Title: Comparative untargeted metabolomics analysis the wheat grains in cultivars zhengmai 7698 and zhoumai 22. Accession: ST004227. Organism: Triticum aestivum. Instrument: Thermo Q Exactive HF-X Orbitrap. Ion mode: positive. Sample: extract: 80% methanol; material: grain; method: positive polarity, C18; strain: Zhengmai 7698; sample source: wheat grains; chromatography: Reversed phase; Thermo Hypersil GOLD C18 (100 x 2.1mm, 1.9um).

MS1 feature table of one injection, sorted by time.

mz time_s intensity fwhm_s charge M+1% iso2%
174.0763 84 1.1e7 6 - - -
509.1478 84 1.1e7 8 1 20 -
494.1867 84 1.0e7 4 1 18 -
129.0548 84 1.0e7 10 - - -
162.0761 84 1.0e7 7 - - -
247.0813 84 1.0e7 6 - - -
223.0602 84 9.7e6 5 - - -
220.0817 84 9.3e6 5 - - -
446.1869 84 8.9e6 5 - - -
247.1765 84 8.4e6 4 - - -
186.0763 84 7.3e6 4 - - -
128.0707 84 7.2e6 7 - - -
276.1190 84 7.2e6 5 - - -
504.1923 84 6.4e6 6 - - -
211.0600 84 6.3e6 5 - - -
259.0813 84 6.1e6 7 - - -
141.0182 84 5.6e6 5 - - -
219.0976 84 5.4e6 5 - - -
186.1061 84 5.3e6 4 - - -
291.1300 84 5.3e6 5 - - -
251.0763 84 5.3e6 5 - - -
143.0815 84 5.2e6 5 - - -
196.0818 84 5.0e6 6 - - -
811.2735 84 4.9e6 3 - - -
222.0974 84 4.8e6 5 - - -
171.0765 84 4.8e6 4 - - -
175.1079 84 4.8e6 5 - - -
159.0653 84 4.8e6 6 - - -
126.0662 84 4.7e6 4 - - -
261.1810 84 4.7e6 5 - - -
161.0921 84 4.4e6 4 - - -
193.0497 84 4.2e6 7 - - -
349.1353 84 4.1e6 4 - - -
150.0775 84 3.6e6 3 - - -
183.0690 84 3.6e6 2 - - -
346.2337 84 3.5e6 6 - - -
271.0813 84 2.6e7 5 1 14 -
143.1179 84 2.6e7 4 - - -
199.0601 84 2.4e7 9 1 11 -
342.1395 84 2.3e7 5 1 14 -
163.0601 84 2.0e7 6 - - -
203.1505 84 1.6e7 12 - - -
111.0443 84 1.5e7 8 - - -
256.0816 84 1.5e7 5 1 15 -
685.2380 84 1.4e7 5 1 31 -
179.0486 84 1.4e7 6 - - -
230.0960 84 1.3e7 4 1 26 -
141.1022 84 1.3e7 4 - - -
115.0393 84 1.2e7 9 - - -
160.0968 84 1.0e7 6 - - -
252.1090 84 1.0e7 5 - - -
139.0389 84 9.9e6 8 - - -
505.1765 84 9.4e6 6 - - -
125.1075 84 9.3e6 5 - - -
181.0495 84 9.3e6 8 - - -
144.0656 84 9.0e6 4 - - -
141.0546 84 8.8e6 6 - - -
458.1867 84 8.4e6 3 - - -
177.0548 84 8.3e6 6 - - -
170.0813 84 8.2e6 7 - - -
291.0643 84 8.0e6 5 - - -
249.0760 84 6.3e6 5 - - -
203.1392 84 6.1e6 6 - - -
232.1181 84 5.7e6 4 - - -
245.0769 84 5.3e6 4 - - -
613.1608 84 5.0e6 14 - - -
290.0804 84 4.9e6 4 - - -
338.1013 84 4.9e6 4 - - -
151.0390 84 4.6e6 8 - - -
157.0973 84 4.4e6 7 - - -
142.0321 84 4.3e6 4 - - -
230.1519 84 3.7e6 6 - - -
256.1292 84 3.6e6 5 - - -
258.1813 84 3.6e6 3 - - -
197.0481 84 3.3e6 6 - - -
207.0654 85 2.4e7 6 1 14 -
113.0348 85 2.3e7 6 - - -
812.2592 85 1.4e7 5 1 39 -
171.0652 85 1.3e7 6 - - -
173.1399 85 8.9e6 5 - - -
284.0989 85 8.1e6 4 - - -
307.1025 85 7.6e6 7 - - -
343.1236 85 7.2e6 7 - - -
231.0654 85 6.1e6 6 - - -
200.1283 85 5.5e6 5 - - -
189.0548 85 5.2e6 6 - - -
130.0977 85 4.8e6 3 - - -
974.3147 85 4.2e6 4 - - -
218.1026 85 4.1e6 6 - - -
206.1025 85 3.9e6 6 - - -
294.1182 85 3.7e6 5 - - -
130.0864 86 1.8e7 8 - - -
233.0590 86 1.3e7 5 - - -
142.0863 86 7.0e6 7 - - -
290.1346 86 5.1e6 5 - - -
194.1178 86 4.8e6 5 - - -
137.0458 86 4.7e6 5 - - -
162.0220 86 4.7e6 6 - - -
179.0704 86 4.2e6 7 - - -
671.2002 86 3.8e6 8 - - -
